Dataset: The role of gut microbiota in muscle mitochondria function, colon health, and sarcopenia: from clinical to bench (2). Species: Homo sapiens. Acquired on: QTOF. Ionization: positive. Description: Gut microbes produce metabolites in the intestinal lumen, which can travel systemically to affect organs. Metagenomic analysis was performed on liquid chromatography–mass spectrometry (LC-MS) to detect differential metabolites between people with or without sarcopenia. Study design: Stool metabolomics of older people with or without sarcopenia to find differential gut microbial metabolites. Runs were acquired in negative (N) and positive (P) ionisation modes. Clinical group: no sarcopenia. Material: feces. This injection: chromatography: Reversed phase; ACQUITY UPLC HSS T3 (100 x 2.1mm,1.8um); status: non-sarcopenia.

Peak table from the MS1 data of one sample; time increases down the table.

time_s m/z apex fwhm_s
518 245.151 1.1e3 3
519 291.194 3.7e2 26
521 153.127 6.1e2 4
521 313.274 3.2e2 3
521 333.242 3.1e2 2
521 203.034 1.2e3 3
521 655.249 1.1e3 4
521 907.575 4.9e2 2
521 261.112 4.6e2 2
522 359.258 4.4e2 3
522 377.268 4.1e2 4
522 498.257 3.9e2 3
523 299.237 4.5e2 8
523 309.205 3.8e2 8
524 400.341 8.6e2 5
525 335.219 4.2e2 81
525 158.964 3.1e2 20
526 229.141 3.4e2 11
526 95.086 3.0e2 4
526 450.297 4.8e2 3
526 130.159 4.5e2 30
526 207.159 2.6e2 9
527 309.242 1.1e3 4
527 496.339 6.2e2 4
527 81.070 3.0e2 4
527 599.408 5.5e2 7
528 337.235 9.5e2 38
529 600.416 9.1e2 23
529 261.111 6.4e2 3
529 421.292 6.4e2 3
530 320.228 3.9e2 20
531 433.255 1.3e3 6
531 428.300 3.4e2 4
532 443.351 4.0e2 13
532 385.226 4.2e2 2
532 501.355 4.1e2 11
533 409.257 6.6e2 4
533 369.263 7.3e2 4
533 130.159 4.2e2 127
534 311.220 3.3e2 3
